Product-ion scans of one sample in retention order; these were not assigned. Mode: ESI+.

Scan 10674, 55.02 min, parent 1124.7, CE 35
MZ, RA
1066.6, 999
1065.6, 874
1106.7, 245
1105.7, 201
994.6, 69
995.7, 65
1095.7, 39
1038.7, 36
1037.5, 35
1096.6, 34
863.5, 24
864.5, 23

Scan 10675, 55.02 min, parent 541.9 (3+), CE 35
MZ, RA
737.4, 999
738.0, 647
736.7, 517
510.3, 160
491.8, 114
526.4, 111
498.8, 53
498.2, 35
492.5, 34
483.4, 31
583.2, 30
628.4, 27
742.9, 24
680.6, 23
584.1, 22

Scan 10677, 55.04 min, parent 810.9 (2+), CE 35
MZ, RA
736.4, 999
737.0, 759
679.8, 486
680.4, 416
788.1, 329
1164.6, 264
722.7, 184
666.1, 165
1065.5, 119
1165.6, 104
793.6, 102
1221.6, 97
727.8, 96
801.7, 71
728.5, 56
1066.6, 55
1222.6, 54
308.1, 50
994.5, 45
789.1, 39
666.9, 36
792.8, 36
723.5, 29
691.1, 28
456.3, 27
538.4, 27
1166.6, 24
533.5, 23
995.6, 23
671.7, 22
290.2, 21

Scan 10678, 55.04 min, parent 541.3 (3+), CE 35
MZ, RA
736.8, 999
491.5, 116
509.9, 93
737.5, 68
525.6, 63
680.3, 43
497.8, 27
583.0, 24

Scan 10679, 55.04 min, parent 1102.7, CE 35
MZ, RA
666.3, 999
665.3, 854
1084.6, 504
1044.5, 285
648.3, 258
647.3, 216
485.4, 195
486.4, 172
892.6, 113
608.2, 111
971.5, 99
607.3, 97
339.2, 83
893.3, 74
989.4, 72
487.3, 72
892.0, 64
874.6, 53
504.3, 52
514.3, 52
1074.4, 50
970.4, 47
632.6, 43
536.2, 42
746.3, 37
633.4, 36
1043.4, 33
1083.6, 32
834.5, 32
357.3, 29
372.3, 28
875.8, 24
515.4, 24
835.3, 23
745.5, 22
505.5, 22

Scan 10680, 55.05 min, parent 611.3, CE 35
MZ, RA
449.2, 999
398.3, 954
397.3, 412
448.3, 410
578.3, 306
450.2, 216
399.3, 206
195.1, 156
437.3, 125
366.3, 101
579.4, 99
369.3, 92
196.2, 62
436.2, 61
368.2, 59
236.2, 58
365.3, 54
367.3, 46
237.2, 40
593.3, 34
435.2, 33
592.4, 33
438.2, 27
224.1, 22
405.3, 20

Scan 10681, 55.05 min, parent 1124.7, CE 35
MZ, RA
1066.6, 999
1065.6, 329
1106.6, 280
1105.6, 88
995.7, 77
1096.7, 43
1038.5, 40
1067.7, 35
994.6, 29

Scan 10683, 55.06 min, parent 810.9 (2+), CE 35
MZ, RA
736.3, 999
737.0, 802
680.0, 765
787.9, 215
1164.5, 215
722.6, 211
788.5, 180
1165.5, 172
666.2, 161
1065.5, 99
681.0, 85
1221.6, 85
1066.6, 81
793.2, 78
801.7, 75
727.8, 62
994.5, 56
1222.6, 52
308.4, 51
794.0, 48
723.5, 47
1166.6, 43
555.2, 36
609.5, 33
995.4, 29
439.2, 28
396.5, 27
538.3, 27
789.2, 24
658.0, 23
456.3, 23
780.6, 22
610.6, 21

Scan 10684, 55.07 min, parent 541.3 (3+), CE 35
MZ, RA
736.9, 999
736.3, 477
491.5, 161
680.1, 105
509.8, 95
525.9, 62
497.8, 42
498.4, 23
626.2, 22

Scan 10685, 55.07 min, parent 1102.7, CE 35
MZ, RA
665.3, 999
666.3, 537
1084.6, 323
647.3, 296
485.4, 214
486.3, 196
648.4, 168
1044.5, 158
1083.6, 152
1043.6, 118
892.4, 114
607.3, 94
971.5, 70
891.4, 69
339.3, 63
504.3, 49
632.4, 42
487.3, 38
608.4, 38
391.2, 37
599.4, 36
989.5, 33
1074.5, 33
746.5, 33
745.3, 29
536.2, 27
372.2, 27
598.3, 26
637.3, 23
713.4, 23
357.3, 21
1073.4, 21
340.3, 20

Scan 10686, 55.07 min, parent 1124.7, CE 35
MZ, RA
1065.7, 999
1066.6, 922
1106.7, 237
1105.7, 229
994.7, 77
995.8, 58
1038.7, 39
1037.7, 39
1096.6, 35
1095.7, 32
863.5, 25

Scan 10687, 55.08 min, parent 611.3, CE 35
MZ, RA
449.2, 999
398.3, 943
397.3, 419
448.2, 414
578.3, 314
450.3, 205
399.4, 152
437.2, 141
195.2, 139
366.4, 120
369.3, 97
436.3, 83
236.1, 72
579.4, 72
196.2, 69
365.3, 63
368.3, 61
593.3, 48
367.3, 39
237.1, 36
592.3, 32
435.3, 25
174.2, 25
438.3, 22
337.4, 21

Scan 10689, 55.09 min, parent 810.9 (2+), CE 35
MZ, RA
737.0, 999
736.3, 984
679.9, 555
680.5, 415
788.1, 308
1164.6, 268
722.7, 251
666.0, 224
793.6, 186
1165.6, 185
1221.6, 127
1065.5, 120
994.5, 76
801.6, 68
1222.6, 67
1066.5, 60
1166.6, 55
792.8, 52
789.0, 51
727.4, 50
728.3, 46
555.3, 40
723.5, 33
308.3, 33
538.4, 33
794.5, 32
421.4, 31
671.6, 29
995.5, 26
457.3, 23
667.1, 21
456.3, 20

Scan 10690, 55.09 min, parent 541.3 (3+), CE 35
MZ, RA
736.9, 999
491.5, 109
509.8, 92
525.9, 54
680.3, 53
498.1, 52

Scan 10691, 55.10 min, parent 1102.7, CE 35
MZ, RA
665.3, 999
666.3, 482
1084.6, 309
647.3, 271
1083.6, 249
485.3, 205
1043.5, 175
486.3, 132
892.4, 126
648.3, 122
1044.6, 108
607.3, 102
339.2, 94
891.4, 64
971.5, 49
988.4, 44
745.3, 42
487.3, 41
608.2, 40
504.2, 40
372.3, 39
970.5, 38
893.5, 38
514.4, 37
391.3, 35
632.2, 31
357.2, 28
833.6, 28
989.7, 28
598.3, 26
619.3, 26
874.6, 24
746.5, 23
1074.6, 23
505.2, 22
834.4, 20

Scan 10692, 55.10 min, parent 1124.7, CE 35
MZ, RA
1066.6, 999
1065.7, 907
1106.6, 262
1105.7, 195
995.6, 71
994.6, 59
1038.6, 45
1096.7, 40
1037.7, 34
1095.6, 32
863.5, 27
1067.6, 21

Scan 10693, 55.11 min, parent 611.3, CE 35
MZ, RA
449.2, 999
398.3, 905
448.2, 425
397.3, 425
578.3, 288
450.2, 259
399.4, 242
437.2, 162
195.1, 153
366.3, 123
579.3, 116
369.2, 94
196.2, 81
236.2, 80
368.3, 56
593.3, 56
365.3, 55
237.2, 50
436.3, 46
367.3, 35
435.3, 30
174.2, 28
438.2, 27
224.1, 25
592.3, 25
414.3, 23
381.4, 22
337.2, 20

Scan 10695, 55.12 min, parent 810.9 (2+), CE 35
MZ, RA
737.0, 999
736.3, 994
679.9, 582
680.5, 442
788.2, 403
1164.5, 369
722.7, 283
666.0, 210
1165.7, 175
1221.6, 143
727.7, 136
1065.5, 126
793.2, 124
801.7, 85
994.4, 77
1222.6, 73
1066.5, 65
794.0, 42
728.7, 41
666.9, 38
1166.7, 38
439.3, 36
538.4, 35
456.3, 34
789.0, 32
995.5, 32
780.4, 28
421.2, 27
611.3, 26
308.3, 26
723.6, 25
555.2, 24
1037.7, 23
1223.6, 23
657.8, 20
1359.7, 20

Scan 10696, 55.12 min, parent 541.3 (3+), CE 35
MZ, RA
736.8, 999
491.6, 113
509.9, 100
737.5, 82
525.9, 57
680.3, 40
498.4, 31
497.8, 22
583.0, 21

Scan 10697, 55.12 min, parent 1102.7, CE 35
MZ, RA
666.3, 999
665.3, 841
1084.6, 385
648.3, 356
1044.5, 292
647.3, 241
485.3, 176
608.4, 173
892.5, 169
486.3, 140
893.5, 100
607.4, 71
835.3, 68
339.2, 59
971.4, 52
1083.8, 50
746.4, 47
504.2, 46
989.6, 45
632.3, 44
536.3, 43
487.2, 42
633.4, 39
876.1, 35
357.2, 34
745.5, 34
1043.4, 27
891.6, 25
505.3, 24
514.4, 24
1074.8, 22
638.7, 22
537.3, 22
988.4, 22
598.6, 21
518.2, 21

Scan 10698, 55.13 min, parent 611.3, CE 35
MZ, RA
398.4, 999
449.3, 999
397.3, 440
448.3, 430
578.2, 351
450.2, 265
399.3, 188
437.3, 142
195.1, 133
366.2, 111
579.4, 105
369.2, 101
436.3, 68
365.4, 68
196.2, 62
368.2, 62
593.3, 52
367.2, 47
236.3, 45
237.2, 42
592.3, 37
381.3, 29
435.4, 27
438.3, 26
336.3, 24
370.3, 23
174.1, 22
337.2, 22
225.2, 21

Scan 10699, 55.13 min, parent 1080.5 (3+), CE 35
MZ, RA
879.3, 999
1053.7, 749
994.8, 679
993.5, 637
1010.5, 630
801.5, 546
738.8, 318
1036.4, 312
1009.7, 302
1022.0, 302
679.8, 196
707.8, 159
821.8, 158
530.5, 144
520.1, 139
819.6, 132
964.1, 116
654.6, 80
519.5, 79
996.7, 72
751.8, 62
670.2, 62
1011.1, 49
1063.8, 41
966.9, 41

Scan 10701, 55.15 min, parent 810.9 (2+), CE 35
MZ, RA
736.4, 999
737.0, 727
679.9, 489
680.5, 379
1164.5, 264
666.0, 237
722.7, 194
793.5, 176
787.9, 175
788.7, 173
1165.5, 136
1065.5, 129
1221.5, 112
727.7, 84
801.7, 78
994.5, 68
1066.5, 59
1222.5, 53
728.6, 42
671.7, 37
780.3, 36
456.3, 35
666.9, 32
538.4, 30
421.3, 30
1223.6, 29
1136.6, 26
308.3, 25
439.4, 22
1166.5, 22
626.4, 21

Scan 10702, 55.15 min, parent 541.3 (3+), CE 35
MZ, RA
736.9, 999
491.5, 130
510.0, 99
525.9, 62
680.2, 47
498.2, 28

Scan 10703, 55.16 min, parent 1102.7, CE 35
MZ, RA
665.3, 999
666.3, 585
1084.7, 259
647.4, 257
485.3, 213
1044.5, 142
486.3, 140
648.4, 139
1083.6, 135
1043.4, 100
892.3, 93
607.4, 82
339.3, 75
970.5, 59
971.5, 58
891.4, 57
893.5, 56
487.4, 52
504.3, 40
608.4, 38
514.2, 37
834.5, 32
391.2, 31
632.4, 29
536.3, 28
372.3, 27
746.5, 27
619.2, 26
989.5, 26
874.4, 24
873.4, 24
875.2, 23
392.4, 23
633.4, 23
1073.5, 23
1074.6, 22

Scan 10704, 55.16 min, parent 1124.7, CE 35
MZ, RA
1066.6, 999
1065.6, 600
1106.7, 221
1105.8, 145
995.7, 71
994.6, 54
1096.7, 43
1038.7, 28
1095.6, 22
1037.8, 21
863.5, 21
864.6, 20

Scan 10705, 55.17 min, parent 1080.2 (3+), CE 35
MZ, RA
1010.4, 999
1053.0, 453
983.6, 420
978.2, 378
992.8, 348
1021.9, 313
1391.8, 289
864.6, 266
1037.9, 247
1303.7, 221
879.3, 190
766.7, 169
968.3, 165
964.5, 162
984.7, 145
769.3, 141
751.7, 115
872.2, 102
879.9, 102
837.2, 81
1054.1, 81
966.7, 78
1011.1, 76
564.6, 66
812.4, 60
863.4, 51
724.4, 48
507.3, 43

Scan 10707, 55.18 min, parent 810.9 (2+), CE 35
MZ, RA
736.4, 999
737.0, 839
680.1, 796
1164.5, 257
722.6, 244
788.1, 237
666.0, 212
1165.6, 201
1221.6, 155
793.2, 131
1065.6, 129
994.4, 69
681.0, 67
801.7, 65
788.9, 65
727.6, 58
1066.5, 56
1222.6, 54
728.3, 50
794.1, 45
995.5, 31
1166.7, 31
555.3, 30
1223.7, 28
723.5, 27
609.3, 27
439.1, 27
308.2, 26
671.2, 25
1359.6, 24
667.0, 24
538.3, 23
780.4, 20

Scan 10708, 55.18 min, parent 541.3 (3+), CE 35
MZ, RA
736.8, 999
491.6, 140
509.9, 87
737.4, 58
680.2, 55
525.8, 52
497.7, 22
498.3, 21

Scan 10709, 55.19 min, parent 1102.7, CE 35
MZ, RA
665.3, 999
666.4, 586
1084.6, 356
647.3, 335
648.4, 282
485.3, 276
486.4, 223
1083.6, 193
892.4, 135
1044.4, 116
1043.6, 101
607.3, 90
608.4, 85
504.2, 75
891.4, 57
339.2, 56
971.4, 55
391.2, 46
598.3, 42
632.4, 41
1074.6, 39
989.5, 39
893.5, 39
487.3, 36
970.4, 35
988.5, 34
514.4, 33
372.4, 31
505.4, 29
746.3, 29
874.8, 28
340.2, 28
536.3, 27
745.3, 24
633.5, 23

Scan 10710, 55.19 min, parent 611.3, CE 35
MZ, RA
449.3, 999
398.3, 981
448.3, 450
397.3, 439
578.3, 337
450.3, 184
399.3, 175
195.1, 159
366.3, 146
437.1, 138
369.2, 87
436.2, 76
579.3, 73
236.1, 70
196.2, 63
365.3, 58
368.3, 57
237.3, 46
367.3, 41
593.3, 39
435.3, 34
174.1, 31
224.0, 30
438.3, 28
592.3, 23
349.4, 23
414.3, 21

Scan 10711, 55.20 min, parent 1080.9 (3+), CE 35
MZ, RA
1053.5, 999
1010.7, 834
879.5, 521
993.9, 281
1052.4, 250
973.6, 228
897.7, 214
964.5, 187
995.6, 182
801.5, 161
820.6, 155
875.7, 147
835.8, 146
779.2, 121
927.6, 110
789.7, 102
936.7, 97
933.2, 91
948.5, 83
793.5, 81
602.4, 79
959.8, 73
1403.0, 67
765.6, 58
992.4, 58
892.6, 57
861.7, 54
784.7, 50
738.8, 44
797.5, 42
890.6, 32
809.0, 32
1022.7, 30
922.3, 30
733.4, 30
590.7, 26

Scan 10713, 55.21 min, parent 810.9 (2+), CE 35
MZ, RA
736.5, 999
680.1, 570
737.5, 216
788.2, 182
722.6, 165
666.5, 159
1164.4, 139
1165.5, 131
665.8, 114
1065.4, 80
681.0, 70
1222.4, 67
1221.5, 54
994.4, 49
727.7, 48
723.5, 46
1066.6, 41
793.2, 36
995.4, 33
308.2, 33
728.4, 33
793.9, 32
1223.4, 29
421.2, 28
1166.6, 27
671.4, 24
626.5, 23
456.3, 23
795.5, 22
538.3, 21

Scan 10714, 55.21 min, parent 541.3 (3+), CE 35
MZ, RA
736.8, 999
491.6, 132
509.9, 104
525.9, 74
737.5, 70
680.4, 54
498.1, 34
583.1, 24

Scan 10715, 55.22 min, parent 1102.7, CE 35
MZ, RA
665.3, 999
666.3, 456
1084.6, 295
647.3, 273
485.4, 232
1083.6, 222
486.3, 175
648.4, 168
1043.5, 133
1044.6, 131
892.4, 121
607.3, 102
504.3, 77
339.2, 62
891.3, 54
514.4, 48
988.5, 46
971.6, 44
893.4, 40
391.4, 38
487.2, 37
357.3, 35
970.4, 35
745.6, 32
989.4, 31
834.5, 30
608.4, 29
712.3, 27
632.4, 26
598.4, 25
505.2, 24
873.4, 23
833.6, 22
599.4, 21
536.3, 20

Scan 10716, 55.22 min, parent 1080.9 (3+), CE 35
MZ, RA
1053.7, 999
897.5, 771
879.5, 739
1010.6, 591
964.5, 530
811.9, 508
1025.6, 296
967.3, 271
1037.8, 267
1009.9, 225
835.8, 218
738.5, 184
781.6, 166
725.6, 166
1063.3, 162
899.9, 151
878.4, 134
982.3, 122
949.2, 113
724.3, 111
995.6, 111
765.5, 109
654.2, 92
1036.3, 90
864.6, 83
871.5, 83
636.6, 81
801.7, 66
778.4, 64
710.3, 55
1620.0, 45
809.5, 43
882.6, 41
1991.9, 36
954.6, 36
923.7, 27

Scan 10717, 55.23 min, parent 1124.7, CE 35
MZ, RA
1066.6, 999
1065.7, 855
1106.7, 264
1105.7, 184
995.6, 68
994.6, 54
1096.6, 47
1038.6, 40
1095.6, 25
863.5, 24
1037.6, 23
864.6, 22

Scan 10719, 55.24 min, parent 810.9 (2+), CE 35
MZ, RA
736.6, 999
680.1, 488
1164.5, 157
666.2, 132
737.5, 113
1165.6, 92
1065.5, 85
722.3, 80
793.3, 77
787.9, 73
1221.5, 70
727.8, 67
723.1, 67
681.0, 64
801.7, 49
994.4, 44
1222.6, 42
1166.7, 36
1066.7, 31
788.6, 28
308.2, 28
538.2, 25
779.7, 23
794.1, 20

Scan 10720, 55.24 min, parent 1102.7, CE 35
MZ, RA
665.3, 999
666.3, 502
1084.5, 311
647.3, 278
485.3, 222
648.4, 182
1083.5, 180
486.3, 160
1044.4, 123
1043.4, 117
892.4, 97
607.3, 93
339.2, 66
504.3, 48
891.5, 46
608.4, 44
970.4, 43
893.4, 39
834.0, 34
746.4, 34
988.5, 32
971.5, 31
745.4, 28
989.5, 27
536.2, 26
514.3, 25
505.3, 24
1073.5, 24
487.2, 24
372.4, 23
599.3, 23
598.3, 23
357.3, 22
340.3, 20

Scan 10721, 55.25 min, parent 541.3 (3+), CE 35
MZ, RA
736.9, 999
509.9, 120
491.6, 107
525.9, 56
680.3, 45
498.0, 39

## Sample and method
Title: Comparison of leaf metabolites among spinach varieties 2
